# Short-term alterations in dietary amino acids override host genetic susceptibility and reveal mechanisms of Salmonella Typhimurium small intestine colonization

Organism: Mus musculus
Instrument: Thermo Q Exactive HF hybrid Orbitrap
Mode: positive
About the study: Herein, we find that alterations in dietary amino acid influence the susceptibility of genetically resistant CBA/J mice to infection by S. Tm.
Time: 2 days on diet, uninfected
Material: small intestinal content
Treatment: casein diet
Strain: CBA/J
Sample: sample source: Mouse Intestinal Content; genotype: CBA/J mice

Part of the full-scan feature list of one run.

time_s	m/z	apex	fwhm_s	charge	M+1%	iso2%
321	645.3969	4.7e5	4	-	-	-
321	578.2968	8.6e5	3	-	-	-
321	131.7182	4.9e5	6	-	-	-
321	359.2285	3.8e6	4	1	17	-
321	133.0989	1.1e6	6	1	10	-
321	447.2022	7.9e5	3	-	-	-
321	87.0938	4.9e5	5	-	-	-
321	132.4872	4.9e5	6	-	-	-
322	152.0567	2.1e6	5	-	-	-
322	381.2105	1.1e6	4	1	20	-
322	415.2548	6.4e5	9	-	-	-
322	385.2442	5.6e5	8	1	26	-
322	411.2210	5.0e5	7	1	24	-
322	285.1020	4.8e5	4	-	-	-
322	644.3936	1.3e6	4	-	-	-
322	514.3234	1.1e6	5	1	30	-
322	340.1841	6.2e5	8	1	21	-
322	535.2809	5.0e5	4	1	25	-
322	565.2975	1.1e6	5	-	-	-
322	306.0807	2.0e6	5	1	13	-
322	318.2022	1.9e6	9	-	-	-
322	320.1637	1.6e6	4	-	-	-
322	601.2972	1.3e6	7	-	-	-
322	599.3395	8.4e5	9	1	37	-
322	330.2021	7.1e5	10	-	-	-
322	404.2583	6.9e5	5	1	10	-
322	238.1266	6.1e5	4	-	-	-
322	342.1456	5.8e5	4	-	-	-
322	870.3906	5.1e5	4	-	-	-
323	431.2862	8.7e5	4	1	23	-
323	614.3869	7.0e5	5	1	34	-
323	403.2549	3.3e6	4	-	-	-
323	332.2177	9.5e5	9	-	-	-
323	373.2443	1.0e6	4	1	28	-
323	352.1866	9.1e5	6	-	-	-
323	405.2706	7.2e5	3	1	21	-
323	502.3233	5.8e5	4	1	22	-
324	225.1209	3.3e6	4	1	11	-
324	204.1424	2.6e6	4	1	5	-
324	425.2368	1.2e6	4	-	-	-
324	509.2097	5.1e5	3	-	-	-
324	416.2502	6.9e5	4	1	20	-
324	158.1176	5.2e5	6	-	-	-
324	84.9117	1.4e6	5	-	-	-
324	312.1916	1.3e6	20	-	-	-
324	449.2394	1.1e6	3	1	28	-
324	287.0429	4.6e5	2	-	-	-
324	274.1760	2.5e6	3	1	12	-
324	296.1580	1.1e6	3	1	20	-
324	599.3165	9.3e5	2	1	32	-
324	310.1735	5.4e5	2	-	-	-
325	577.3344	3.4e6	3	1	31	6
325	288.1917	1.7e6	4	1	15	-
325	281.1496	1.3e6	4	1	13	-
325	441.2109	9.1e5	2	1	21	-
326	312.1319	2.0e6	1	1	16	6
326	241.0949	1.9e6	2	1	10	6
326	615.2902	1.3e6	2	1	28	-
326	322.0547	9.8e5	2	1	14	9
326	326.1476	8.3e5	2	-	-	-
326	383.1690	8.0e5	2	1	15	-
326	86.9090	6.0e5	5	-	-	-
326	202.1186	5.3e5	6	-	-	-
326	427.1953	5.1e5	2	1	17	-
326	74.0964	3.2e6	6	-	-	-
327	350.1744	9.4e5	4	1	14	6
327	133.1053	1.2e6	2	-	-	-
327	663.2904	5.8e5	5	1	31	-
327	122.9245	1.2e6	1	-	-	-
327	208.0137	7.5e5	7	1	7	14
328	166.0863	7.4e5	39	-	-	-
328	247.1111	5.2e5	5	-	-	-
328	122.9245	3.4e6	1	-	-	-
328	74.0964	3.3e6	7	-	-	-
329	442.2658	6.8e5	13	-	-	-
330	248.1493	1.5e6	5	1	12	-
330	237.1234	1.2e6	5	1	14	-
331	118.0861	3.4e6	1	-	-	-
331	279.0507	5.5e5	4	1	10	14
331	124.9226	2.0e6	2	-	-	-
331	260.0531	7.2e5	6	1	9	9
332	710.6536	6.5e5	5	1	13	64
332	794.6149	5.0e5	5	1	32	80
332	124.9226	2.2e6	2	-	-	-
332	458.7697	1.9e6	4	1	6	44
332	542.7312	1.7e6	5	1	6	47
332	374.8084	1.2e6	4	1	5	38
332	626.6923	8.5e5	5	1	8	53
332	158.0403	1.4e6	1	-	-	-
334	86.0968	1.4e6	12	-	-	-
334	104.0529	7.8e5	1	-	-	-
334	309.9312	1.1e6	3	-	-	-
334	477.8540	5.0e5	3	-	-	-
335	393.8926	1.2e6	3	1	9	32
335	360.2126	1.4e6	5	-	-	-
335	144.1019	7.8e5	6	-	-	-
336	227.9683	8.2e5	3	-	-	-
336	513.2992	1.9e6	6	1	26	-
336	412.9767	1.3e6	4	-	-	-
336	496.9381	7.0e5	3	-	-	-
336	390.1867	5.6e5	5	-	-	-
336	590.1856	4.7e5	3	-	-	-
337	102.0550	9.2e5	4	-	-	-
337	599.9835	4.9e5	3	-	-	-
337	119.0832	2.1e6	4	1	9	-
337	118.4132	5.1e5	4	-	-	-
338	552.2299	1.2e6	5	1	26	-
338	117.7617	1.1e6	6	-	-	-
338	118.4118	1.0e6	4	-	-	-
338	151.0578	6.6e5	5	-	-	-
338	117.7603	5.7e5	6	-	-	-
338	419.2497	4.6e5	5	-	-	-
338	148.0427	4.7e5	6	-	-	-
339	119.0833	2.1e6	2	-	-	-
339	140.0682	1.2e6	4	-	-	-
339	162.1237	4.9e5	6	-	-	-
339	257.1470	1.3e6	3	1	9	-
340	74.0964	3.0e6	6	-	-	-
340	389.2392	1.9e6	6	-	-	-
341	324.1318	1.6e6	3	1	17	-
341	106.0863	1.1e6	4	-	-	-
341	312.1318	2.4e6	3	1	12	6
341	382.2446	7.5e5	5	1	22	-
341	267.1338	7.3e5	5	1	13	-
341	338.1474	5.2e5	3	1	17	-
341	298.1162	1.9e6	3	1	11	7
341	271.1053	1.4e6	4	-	-	-
341	427.1952	1.1e6	4	1	20	8
341	342.1425	1.4e6	3	-	-	-
342	74.0964	3.4e6	7	-	-	-
342	632.2772	4.8e5	4	-	-	-
342	441.2106	7.2e5	4	1	22	-
342	370.1737	6.2e5	3	1	15	-
342	262.1186	4.9e5	4	-	-	-
342	373.2443	4.7e5	4	-	-	-
343	401.2393	5.3e5	4	1	25	-
343	304.1865	2.6e6	4	1	15	-
343	132.1019	2.3e6	7	-	-	-
343	260.1604	1.5e6	7	1	13	-
343	332.2178	1.4e6	4	-	-	-
343	120.0807	6.1e5	7	-	-	-
343	376.1865	5.0e5	5	-	-	-
343	223.1077	2.0e6	4	1	11	-
343	403.2549	1.5e6	4	1	21	-
343	318.1481	1.5e6	4	1	15	-
343	431.2498	8.6e5	6	1	20	-
343	444.2814	6.1e5	7	-	-	-
343	331.1973	4.9e5	4	1	19	-
343	286.1760	2.3e6	9	1	15	-
343	300.1916	7.8e5	4	1	16	-
343	394.1970	4.9e5	4	-	-	-
344	371.2286	6.9e5	4	-	-	-
344	657.3080	6.2e5	4	1	36	-
344	417.2339	5.8e5	5	1	19	-
344	184.0638	5.8e5	4	-	-	-
344	357.2129	4.7e5	4	-	-	-
344	274.1759	2.2e6	9	-	-	-
344	535.0893	1.4e6	4	1	21	9
344	359.2285	1.2e6	4	1	19	-
344	345.2130	1.0e6	5	-	-	-
344	383.2285	9.5e5	5	1	24	-
344	346.1970	8.5e5	6	1	18	-
344	102.0914	6.0e5	6	-	-	-
344	351.1760	5.3e5	4	-	-	-
344	378.1690	5.3e5	5	-	-	-
344	318.2021	9.6e5	4	-	-	-
344	143.1179	6.0e5	5	-	-	-
345	170.1627	3.5e6	1	-	-	-
345	104.0706	2.0e6	2	-	-	-
345	358.1969	1.2e6	5	1	20	-
345	215.1390	1.7e6	7	-	-	-
345	558.1861	1.5e6	4	1	23	-
345	271.1398	1.1e6	4	-	-	-
345	316.1864	1.0e6	6	-	-	-
345	533.3253	7.5e5	8	1	35	-
345	321.1482	5.2e5	4	-	-	-
345	272.1602	2.8e6	5	-	-	-
345	130.0499	9.3e5	5	-	-	-
345	266.1344	7.9e5	4	1	20	-
345	498.2881	5.5e5	7	1	32	-
345	84.0447	5.3e5	3	-	-	-
345	419.1768	4.6e5	4	-	-	-
345	221.0953	2.5e6	5	-	-	-
345	86.0968	8.7e5	7	-	-	-
345	111.1477	7.8e5	4	-	-	-
345	362.1553	5.3e5	4	-	-	-
346	171.7374	8.8e5	3	-	-	-
346	170.6031	8.4e5	4	-	-	-
346	408.1432	7.3e5	5	-	-	-
346	294.1181	6.7e5	4	-	-	-
346	717.3924	5.5e5	10	1	46	-
346	206.0481	4.6e5	4	-	-	-
346	384.1145	3.6e6	4	-	-	-
346	447.2082	2.5e6	4	1	25	-
346	578.2300	1.7e6	3	1	25	-
346	241.0817	1.2e6	4	-	-	-
346	205.0819	1.0e6	4	-	-	-
346	556.1368	7.1e5	4	-	-	-
346	310.1606	5.1e5	3	-	-	-
346	871.3669	4.7e5	4	1	50	-
347	173.1731	2.8e6	4	1	9	-
347	243.1338	1.5e6	5	-	-	-
347	229.1546	1.5e6	4	-	-	-
347	514.1601	7.3e5	5	-	-	-
347	243.0377	6.3e5	6	-	-	-
347	416.2289	5.7e5	6	-	-	-
347	171.1859	5.3e5	1	-	-	-
347	678.2934	4.9e5	3	1	25	-
347	385.1179	6.4e5	4	1	12	-
348	539.1593	3.7e6	4	1	23	4
348	555.1332	3.6e6	4	-	-	-
348	162.0761	2.4e6	2	-	-	-
348	621.3272	2.1e6	7	1	32	7
348	279.1338	1.8e6	16	-	-	-
348	519.1154	9.1e5	6	-	-	-
348	297.0480	8.4e5	6	-	-	-
348	281.0741	7.0e5	5	-	-	-
348	661.2671	5.4e5	5	1	46	-
348	153.1583	1.6e6	1	-	-	-
348	246.1335	6.1e5	3	1	21	-
349	153.1584	2.9e6	1	-	-	-
349	494.8115	8.8e5	1	-	-	-
349	162.0761	2.4e6	3	1	7	-
350	643.3092	9.8e5	4	-	-	-
350	659.2831	7.6e5	3	1	28	-
350	102.1278	5.0e5	32	-	-	-
351	122.0712	6.4e5	6	-	-	-
351	342.1295	4.9e5	9	1	16	-
351	494.8115	7.0e5	1	1	11	-
352	74.0964	3.9e6	2	-	-	-
352	74.0963	3.7e6	1	-	-	-
353	389.2392	1.1e6	7	1	19	-
355	74.0964	3.5e6	2	-	-	-
356	695.3781	3.6e6	5	1	35	7
356	74.0964	3.3e6	1	-	-	-
356	446.2607	9.0e5	15	-	-	-
357	304.1865	6.7e5	14	-	-	-
357	623.2889	1.1e6	7	1	29	8
358	645.2708	5.3e5	6	1	33	-
359	189.1234	2.8e6	2	-	-	-
359	233.1496	1.4e6	11	-	-	-
359	119.0491	1.1e6	1	-	-	-
359	486.2920	6.8e5	13	-	-	-
359	80.1313	4.8e5	2	-	-	-
359	132.1019	1.3e6	18	-	-	-
359	468.2428	5.9e5	12	-	-	-
360	211.1053	8.5e5	4	1	10	-
360	308.1578	4.6e5	8	1	14	-
361	810.4114	8.9e5	6	1	47	10
361	688.3871	7.9e5	7	1	38	7
361	453.2816	4.8e5	8	1	29	-
361	189.1234	3.7e6	2	1	10	-
361	119.0491	3.3e6	2	-	-	-
361	204.0631	1.8e6	2	1	13	-
361	223.1077	1.6e6	6	1	12	-
361	401.2392	6.6e5	10	-	-	-
362	182.0855	9.9e5	5	-	-	-
362	220.0370	6.6e5	4	-	-	-
362	226.0450	6.1e5	5	-	-	-
362	189.1233	3.1e6	3	-	-	-
362	204.0631	2.3e6	3	1	10	-
362	282.1195	1.8e6	5	-	-	-
362	353.1792	4.8e5	6	-	-	-
363	494.8112	4.9e5	1	-	-	-
363	80.1313	2.7e6	4	-	-	-
363	95.0494	2.0e6	6	1	8	-
363	512.2690	9.4e5	7	-	-	-
363	434.1888	5.3e5	5	-	-	-
364	91.0545	2.9e6	3	1	10	-
364	363.1547	1.7e6	4	1	19	-
364	788.4294	1.1e6	7	-	-	-
364	331.1973	8.9e5	6	1	19	-
364	121.0647	7.7e5	6	1	14	-
364	183.0784	6.1e5	5	1	16	-
364	433.2654	4.8e5	8	1	25	-
364	403.2548	1.0e6	5	1	24	-
364	456.2813	1.7e6	7	-	-	-
364	490.2869	1.5e6	7	-	-	-
364	306.1445	9.5e5	5	1	24	-
364	230.1247	5.2e5	4	-	-	-
364	674.3713	4.7e5	7	-	-	-
364	447.2234	5.4e5	9	-	-	-
365	363.1693	8.8e5	7	-	-	-
365	92.0372	6.1e5	25	-	-	-
365	479.2974	4.6e5	8	-	-	-
365	80.1313	3.0e6	4	-	-	-
365	73.0841	2.1e6	8	-	-	-
365	434.2065	7.6e5	6	-	-	-
365	491.2905	4.7e5	6	-	-	-
365	316.1865	1.4e6	8	-	-	-
365	404.1925	1.1e6	5	-	-	-
365	859.4250	8.0e5	4	-	-	-
365	182.0773	7.2e5	2	-	-	-
365	430.2658	6.4e5	6	-	-	-
365	854.2248	5.3e5	3	-	-	-
366	189.1233	3.2e6	4	-	-	-
366	260.1604	2.8e6	6	-	-	-
366	795.4300	1.2e6	4	1	38	-
366	695.1332	1.0e6	3	1	25	8
366	345.2130	9.9e5	4	1	17	-
366	481.3130	6.6e5	4	1	34	-
366	359.2285	8.4e5	4	1	16	-
366	330.2021	8.0e5	9	-	-	-
366	318.2021	5.6e5	4	-	-	-
366	81.0340	9.4e5	5	-	-	-
367	516.2987	5.2e5	4	-	-	-
367	221.0954	1.0e6	4	-	-	-
367	338.0824	6.9e5	5	-	-	-
367	454.1581	2.0e6	4	-	-	-
367	229.1546	1.5e6	6	-	-	-
368	375.2235	7.4e5	6	-	-	-
368	138.0549	5.4e5	2	-	-	-
368	359.0611	1.8e6	6	1	15	-
368	282.1422	9.4e5	2	1	13	-
368	426.1744	6.2e5	6	1	40	-
368	397.2055	5.0e5	3	1	23	-
368	456.1884	4.8e5	7	-	-	-
368	74.0964	2.8e6	5	-	-	-
368	478.2635	6.9e5	3	1	28	-
368	211.1052	6.3e5	2	-	-	-
368	722.3151	5.2e5	3	1	36	-
368	347.0946	1.0e6	2	1	14	-
368	381.0430	6.8e5	3	1	13	-
368	244.0791	6.7e5	2	-	-	-
369	245.0743	5.7e5	5	1	10	-
369	136.0758	1.5e6	1	-	-	-
369	226.0449	9.6e5	2	1	11	-
370	136.0757	8.6e5	2	-	-	-
370	138.0549	7.2e5	3	1	10	-
370	162.0501	2.1e6	3	-	-	-
370	158.9640	5.9e5	1	-	-	-
370	187.1077	7.5e5	3	1	12	-
371	90.9769	3.4e6	1	-	-	-
371	193.1509	1.6e6	2	-	-	-
371	158.9640	2.4e6	1	-	-	-
371	201.0522	8.6e5	6	1	9	-
371	434.1247	6.4e5	4	1	18	-
372	162.0501	1.9e6	4	-	-	-
372	165.1313	1.2e6	6	1	8	-
372	187.1077	6.4e5	3	-	-	-
372	170.1627	7.6e5	5	-	-	-
372	298.0247	6.8e5	6	-	-	-
372	74.0964	2.3e6	3	-	-	-
372	297.0795	2.3e6	4	1	12	-
372	223.0341	7.0e5	5	-	-	-
372	502.1121	4.8e5	3	1	18	-
373	365.0669	2.4e6	4	1	14	-
373	433.0544	1.2e6	4	1	14	-
373	501.0417	8.6e5	4	1	17	-
373	569.0290	7.7e5	4	1	20	-
373	118.0747	6.3e5	6	-	-	-
373	771.9206	6.3e5	4	1	22	-
373	637.0165	5.4e5	4	1	28	-
373	705.0037	5.2e5	4	1	18	-
373	193.1509	2.4e6	4	1	9	-
373	126.0219	1.7e6	1	-	-	-
373	703.9332	7.6e5	5	1	20	-
373	117.0675	5.5e5	6	-	-	-
373	184.0944	4.7e5	5	-	-	-
373	431.9839	2.5e6	4	1	11	-
373	169.9858	1.6e6	1	-	-	-
373	363.9963	2.5e6	4	-	-	-
373	635.9460	1.1e6	4	-	-	-
374	567.9587	1.3e6	4	-	-	-
374	245.0160	5.6e5	5	-	-	-
374	499.9712	2.1e6	4	1	13	-
374	702.8628	1.6e6	5	-	-	-
374	297.0124	8.1e5	4	-	-	-
374	566.8883	2.8e6	5	-	-	-
374	634.8755	2.1e6	5	-	-	-
374	770.8502	1.2e6	5	-	-	-
374	839.9079	4.8e5	5	1	21	-
375	74.0964	2.0e6	1	-	-	-
375	838.8375	8.8e5	5	-	-	-
375	906.8250	5.7e5	5	1	20	-
375	74.0964	1.9e6	1	-	-	-
376	72.0808	5.9e5	17	1	9	-
376	307.0308	5.4e5	4	-	-	-
376	375.0182	5.2e5	4	1	12	-
376	118.0861	2.0e6	3	-	-	-
376	373.9478	2.2e6	4	-	-	-
376	441.9352	1.6e6	5	1	9	5
377	237.9732	2.9e6	4	1	4	6
377	509.9229	1.3e6	4	1	10	-
377	577.9101	8.4e5	4	1	11	-
377	645.8974	6.9e5	4	1	10	-
377	384.9696	5.6e5	5	-	-	-
377	713.8848	5.0e5	6	1	17	-
378	639.2741	6.6e5	4	1	37	9
378	74.0964	2.7e6	4	-	-	-
378	118.0861	2.1e6	2	-	-	-
378	189.1234	9.7e5	9	1	11	-
378	714.3453	8.6e5	6	1	38	-
379	617.2924	1.8e6	5	-	-	-
380	618.2958	5.6e5	5	-	-	-
380	74.0964	2.8e6	1	-	-	-
383	695.3782	9.0e5	6	1	36	7
384	74.0964	3.1e6	4	-	-	-
385	205.0684	2.1e6	1	-	-	-
385	74.0964	3.0e6	2	-	-	-
